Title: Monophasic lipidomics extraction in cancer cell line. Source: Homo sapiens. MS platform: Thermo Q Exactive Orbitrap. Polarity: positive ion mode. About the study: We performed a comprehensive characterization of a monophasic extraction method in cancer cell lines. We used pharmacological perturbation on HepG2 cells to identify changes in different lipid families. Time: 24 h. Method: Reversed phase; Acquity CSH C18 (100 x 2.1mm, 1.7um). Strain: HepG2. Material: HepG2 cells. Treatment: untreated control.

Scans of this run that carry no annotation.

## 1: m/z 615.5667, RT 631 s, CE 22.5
313.273 20
314.276 41
315.281 43
316.283 20
339.289 7
340.293 20
341.296 34
342.300 19
579.525 17
580.529 100

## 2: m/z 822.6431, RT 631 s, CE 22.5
79.985 1
80.913 1
184.074 2
451.015 2
505.734 1
822.643 100

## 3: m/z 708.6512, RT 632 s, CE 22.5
88.112 100
105.108 1
114.066 12
114.073 2
121.044 2
121.926 1
589.504 2

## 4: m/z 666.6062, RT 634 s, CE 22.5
88.112 100
102.128 73
106.074 44
140.185 46
182.101 51
587.413 53

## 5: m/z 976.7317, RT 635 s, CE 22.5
224.260 6
252.269 19
264.269 100
282.280 9
299.858 5
510.312 8
604.600 26
616.603 79
618.614 9
634.612 64

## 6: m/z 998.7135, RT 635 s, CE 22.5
70.930 2
102.007 3
110.968 3
345.143 3
388.905 3
453.254 3
520.614 3
563.103 3
563.263 3
998.711 100

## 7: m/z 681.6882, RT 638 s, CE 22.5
88.112 100

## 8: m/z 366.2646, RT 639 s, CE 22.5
88.112 100
91.232 2
91.238 1

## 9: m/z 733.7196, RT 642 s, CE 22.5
88.112 100
184.073 8
262.253 1

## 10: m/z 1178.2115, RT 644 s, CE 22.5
88.061 43
96.134 47
167.055 53
239.095 100
419.002 53
548.860 45
656.961 52
804.936 50
1145.150 54

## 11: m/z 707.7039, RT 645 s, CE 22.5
88.112 100
262.254 1

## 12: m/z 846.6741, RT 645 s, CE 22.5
62.956 1
69.075 1
82.984 1
164.009 3
184.073 100
357.303 1
423.269 1
661.612 10
705.578 9
746.542 2

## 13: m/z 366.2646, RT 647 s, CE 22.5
88.112 100
91.236 2

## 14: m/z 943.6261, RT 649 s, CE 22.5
70.011 7
83.120 7
335.673 9
640.599 39
657.086 9
764.593 100
823.664 99

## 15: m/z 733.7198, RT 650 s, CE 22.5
88.112 100
181.223 2
184.073 37
311.201 3
542.003 3

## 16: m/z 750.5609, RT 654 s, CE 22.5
88.112 100
102.128 11
324.730 3
616.816 3

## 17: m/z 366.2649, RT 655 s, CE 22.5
88.112 100
91.234 2

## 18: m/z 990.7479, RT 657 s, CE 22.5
252.268 12
264.269 100
276.004 4
282.280 7
589.321 5
618.615 21
630.619 89
632.629 7
648.628 67
972.722 16

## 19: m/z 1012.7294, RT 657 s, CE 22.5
198.801 1
242.287 1
409.320 1
466.243 2
703.591 2
834.423 1
931.274 1
1012.729 100

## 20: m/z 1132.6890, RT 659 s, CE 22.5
263.222 2
300.025 2
1012.730 100
1098.101 3

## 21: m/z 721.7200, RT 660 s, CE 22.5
88.112 100
102.128 1
462.393 1

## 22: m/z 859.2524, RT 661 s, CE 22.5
81.095 65
91.936 66
102.039 91
116.138 66
251.781 100
332.686 80

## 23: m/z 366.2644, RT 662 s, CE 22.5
88.112 100
91.236 2

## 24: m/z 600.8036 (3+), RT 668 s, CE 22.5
284.889 3
386.837 24
404.847 100
404.900 3
459.933 2
464.602 3
499.846 3
502.829 10
1375.957 3
1546.829 3

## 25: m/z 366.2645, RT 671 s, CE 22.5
88.112 100

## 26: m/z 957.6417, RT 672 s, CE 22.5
86.096 8
264.268 7
267.015 5
654.616 35
759.216 6
778.608 87
837.681 100
915.387 5

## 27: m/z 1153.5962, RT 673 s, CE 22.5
93.077 4
146.993 4
719.973 4
746.742 4
778.610 29
817.003 4
837.680 100
957.642 25
1136.184 4

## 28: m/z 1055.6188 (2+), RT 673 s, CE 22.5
184.072 3
370.441 2
379.025 2
480.606 2
654.616 5
701.874 3
778.607 30
837.682 100
839.705 3
957.634 17

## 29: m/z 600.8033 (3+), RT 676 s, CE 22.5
164.185 2
172.281 2
284.889 6
345.291 3
366.338 4
386.839 22
404.848 100
502.819 4
800.299 4

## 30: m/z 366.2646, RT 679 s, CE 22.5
88.112 100

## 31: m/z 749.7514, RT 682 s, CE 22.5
60.081 3
88.112 4
102.128 100

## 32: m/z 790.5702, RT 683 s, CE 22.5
88.112 5
142.948 100
300.841 3
393.429 3
398.827 4
470.735 3
496.806 12
670.611 79
677.912 4
785.953 4

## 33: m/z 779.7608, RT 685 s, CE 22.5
86.096 4
88.112 2
102.128 4
116.144 2
132.138 100
300.835 2
410.689 2
772.728 2

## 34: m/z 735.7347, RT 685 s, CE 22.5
88.112 100
264.269 2
630.617 1

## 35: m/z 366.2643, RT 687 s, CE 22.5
88.112 100

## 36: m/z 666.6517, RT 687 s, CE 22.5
88.112 13
93.088 6
252.269 7
264.268 100
282.278 10
341.305 11
365.304 10
586.587 9
604.601 57
631.566 14

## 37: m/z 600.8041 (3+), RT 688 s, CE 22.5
284.887 5
386.837 17
404.847 100
479.179 3
502.827 4
532.824 3
806.092 4
839.403 3
895.096 4
1794.574 4

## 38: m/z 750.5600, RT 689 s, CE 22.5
88.112 100
102.128 65
103.131 3
455.114 3

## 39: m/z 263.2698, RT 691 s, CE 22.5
132.138 63
142.948 16
164.930 100
244.896 14

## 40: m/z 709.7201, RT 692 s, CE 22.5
88.112 100
91.235 18
111.825 4
448.798 5
705.163 6

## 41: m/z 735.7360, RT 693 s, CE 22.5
88.112 100
150.195 1
184.073 2
662.725 1

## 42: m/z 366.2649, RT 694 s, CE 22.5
88.112 100
91.233 2

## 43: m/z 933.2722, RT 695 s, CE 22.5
88.018 46
95.969 43
183.807 48
305.307 47
307.813 49
389.827 49
540.775 100
572.576 53
744.285 53

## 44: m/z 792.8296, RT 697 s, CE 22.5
56.925 2
78.030 2
88.112 100
93.934 2
264.038 2
427.085 2
473.677 2
705.721 19

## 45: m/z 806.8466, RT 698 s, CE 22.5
60.081 3
88.112 4
102.128 100
184.074 12
217.159 3
409.969 3
512.780 3
605.421 3
705.723 3
746.230 3

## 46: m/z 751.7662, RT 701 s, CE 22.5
60.081 2
88.112 15
89.115 2
102.128 100

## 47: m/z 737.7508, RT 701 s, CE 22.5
88.112 100
102.128 13
632.634 1

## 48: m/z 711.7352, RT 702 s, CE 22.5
88.112 100
117.081 1
139.961 1
325.695 1

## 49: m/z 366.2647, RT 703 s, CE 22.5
88.112 100
91.236 2

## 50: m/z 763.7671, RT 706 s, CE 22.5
80.960 2
88.112 5
102.128 100
253.818 2
286.180 2
396.367 2
722.675 3

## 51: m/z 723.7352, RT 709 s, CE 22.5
88.112 100
91.237 2
264.269 2
618.619 2

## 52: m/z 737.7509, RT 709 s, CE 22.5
60.081 3
88.112 4
102.128 100

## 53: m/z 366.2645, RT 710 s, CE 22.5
88.112 100
91.234 2

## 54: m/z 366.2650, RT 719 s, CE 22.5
88.112 100

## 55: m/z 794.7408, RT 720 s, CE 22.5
88.112 100
91.062 2
132.138 3
142.948 2
330.866 2
679.802 2

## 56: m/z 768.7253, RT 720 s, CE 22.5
61.001 1
88.112 100
150.011 2
255.235 1
307.809 2
376.848 2
521.553 1
528.999 2
597.077 1
697.660 2

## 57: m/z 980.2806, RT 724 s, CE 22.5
167.056 19
221.084 18
225.043 31
239.095 45
299.062 100
355.070 82
359.029 65
415.037 30
429.088 57
503.109 18

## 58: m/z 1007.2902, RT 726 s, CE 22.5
110.853 72
172.219 100
203.999 84
408.064 79
591.023 95
863.386 96

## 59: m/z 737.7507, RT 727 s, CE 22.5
88.112 100
264.268 1

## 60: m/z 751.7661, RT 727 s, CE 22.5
60.081 3
88.112 10
89.116 1
102.128 100

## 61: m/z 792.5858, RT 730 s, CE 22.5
88.112 20
102.038 4
103.993 5
142.948 100
422.950 5
443.822 5
672.625 70
735.189 6

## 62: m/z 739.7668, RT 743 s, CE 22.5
88.112 100
238.784 1
255.880 1
272.922 2

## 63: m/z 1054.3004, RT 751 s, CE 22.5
221.083 16
225.043 22
239.096 48
281.052 18
299.062 83
341.016 10
355.070 100
359.026 38
415.037 34
429.089 36

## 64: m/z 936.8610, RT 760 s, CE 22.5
75.789 2
76.222 2
88.112 100
91.230 4
91.237 16
102.128 4
154.565 2
197.338 2
221.308 2
865.482 2

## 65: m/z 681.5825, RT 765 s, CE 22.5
69.070 4
88.112 3
147.117 4
255.211 100
277.138 2
285.257 4
393.823 2
537.466 9
589.639 3
681.581 5

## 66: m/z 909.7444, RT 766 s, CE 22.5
68.026 50
88.112 100
154.806 55
224.028 66
503.727 74
534.989 65
589.223 71
675.604 65
773.662 72

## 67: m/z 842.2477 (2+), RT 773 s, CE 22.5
223.064 27
285.010 8
299.061 33
355.070 100
356.070 30
357.070 15
359.030 34
371.100 34
429.087 37
430.089 8

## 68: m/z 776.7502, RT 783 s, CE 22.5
266.285 8
284.294 17
302.305 10
494.493 34
504.519 7
512.507 8
520.506 9
522.524 100
540.532 28
758.735 31

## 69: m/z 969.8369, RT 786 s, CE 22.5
184.073 100
193.805 2
196.145 2
215.145 2
254.086 2
445.853 2
636.523 2
785.955 2

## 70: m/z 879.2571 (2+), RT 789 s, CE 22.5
223.063 7
285.008 11
299.062 43
341.018 7
355.070 100
356.070 33
357.069 16
359.027 34
371.098 24
429.087 28

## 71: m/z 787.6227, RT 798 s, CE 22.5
79.918 14
184.074 100
376.712 18
426.058 17

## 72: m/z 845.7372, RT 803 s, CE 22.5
330.811 7
386.453 7
389.812 6
545.458 8
546.461 11
547.472 46
548.477 54
573.486 44
574.492 100
767.926 7

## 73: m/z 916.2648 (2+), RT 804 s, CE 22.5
223.063 21
285.009 21
299.062 40
355.070 100
356.071 26
357.069 5
359.028 34
360.030 9
371.100 21
429.089 28

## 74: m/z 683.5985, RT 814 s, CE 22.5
55.018 17
89.006 21
115.021 18
143.016 100
161.027 7
168.063 4
349.716 4
440.303 4

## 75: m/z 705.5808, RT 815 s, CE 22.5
67.926 2
87.961 2
304.926 3
307.071 3
488.417 2
705.583 100

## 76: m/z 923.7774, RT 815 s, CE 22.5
72.096 22
105.923 23
204.911 23
253.184 24
268.082 22
283.334 27
348.062 23
576.507 78
577.507 100
650.528 30

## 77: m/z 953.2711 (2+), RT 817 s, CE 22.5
223.064 17
285.009 19
299.062 37
300.063 11
355.070 100
356.071 34
359.029 44
360.030 11
371.101 31
429.090 25

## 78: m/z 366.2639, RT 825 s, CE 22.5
88.112 100

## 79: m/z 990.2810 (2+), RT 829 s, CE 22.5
225.043 15
285.010 23
299.061 40
355.070 100
356.071 34
357.068 24
359.029 38
360.031 15
371.099 25
429.090 26

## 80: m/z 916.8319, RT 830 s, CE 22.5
88.112 100
114.066 3

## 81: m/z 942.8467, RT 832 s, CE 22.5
88.112 100
102.128 2
114.066 12

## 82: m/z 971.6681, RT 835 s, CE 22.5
68.060 2
88.112 3
90.055 3
108.144 2
120.953 2
142.948 100
345.691 3
778.490 3
851.710 45
868.790 4

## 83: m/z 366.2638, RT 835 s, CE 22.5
57.572 1
88.112 100
91.232 9
91.238 3
92.825 1
185.719 1
212.365 1

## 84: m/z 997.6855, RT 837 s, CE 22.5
142.948 100
225.253 4
564.246 5
877.729 58

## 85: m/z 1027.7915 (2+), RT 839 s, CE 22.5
285.009 29
299.062 46
355.070 100
356.070 49
357.069 29
359.029 50
361.029 16
371.101 23
429.088 25
430.091 18

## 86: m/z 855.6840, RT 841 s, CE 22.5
88.112 50
145.848 67
615.958 50
707.266 54
855.677 100

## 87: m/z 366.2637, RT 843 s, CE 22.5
88.112 100

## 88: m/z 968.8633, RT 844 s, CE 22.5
88.112 100
114.066 3

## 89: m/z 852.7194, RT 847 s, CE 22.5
63.041 5
87.986 6
102.071 4
188.221 4
197.820 5
299.813 4
466.466 5
513.793 5
579.522 6
852.714 100

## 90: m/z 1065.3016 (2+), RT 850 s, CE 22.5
285.010 26
299.062 44
355.070 100
356.071 43
357.068 29
359.029 52
360.028 19
361.026 16
371.101 27
429.088 32

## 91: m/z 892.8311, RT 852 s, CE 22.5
88.112 100

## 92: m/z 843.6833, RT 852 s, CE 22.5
87.921 49
101.072 50
148.138 50
302.204 52
380.866 60
843.673 100

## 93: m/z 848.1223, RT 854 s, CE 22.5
61.054 6
81.070 5
83.086 5
95.086 7
109.101 5
265.253 7
549.488 100
575.503 48
577.519 55
603.535 15

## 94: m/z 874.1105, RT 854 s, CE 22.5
63.945 5
81.070 2
83.086 2
95.086 3
97.101 2
135.117 2
237.221 3
265.253 6
575.504 100
603.535 44

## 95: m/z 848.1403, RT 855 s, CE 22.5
61.054 5
81.070 5
95.086 7
109.101 4
237.221 4
265.252 6
549.488 100
575.503 54
577.519 65
603.535 13

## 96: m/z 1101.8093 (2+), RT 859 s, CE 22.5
225.043 10
285.011 19
299.062 42
355.070 100
356.071 32
357.069 16
359.029 42
360.029 19
371.101 20
429.089 30

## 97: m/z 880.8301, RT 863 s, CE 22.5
88.112 100
97.855 9
97.862 20
576.509 5
578.523 4
597.483 5
598.490 14
599.503 4
600.506 10
624.506 8

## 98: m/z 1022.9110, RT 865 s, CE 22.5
85.887 3
88.112 100
114.067 4
149.154 2
186.054 3
273.200 3
379.293 3
443.476 3
627.374 3

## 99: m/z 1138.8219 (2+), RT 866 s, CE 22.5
285.009 27
299.062 39
355.070 100
356.071 32
357.068 15
359.028 50
360.029 14
371.101 23
429.088 29
430.088 14

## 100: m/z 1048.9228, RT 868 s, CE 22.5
87.050 3
88.112 100
102.081 3
258.249 4
668.593 4
1000.268 4
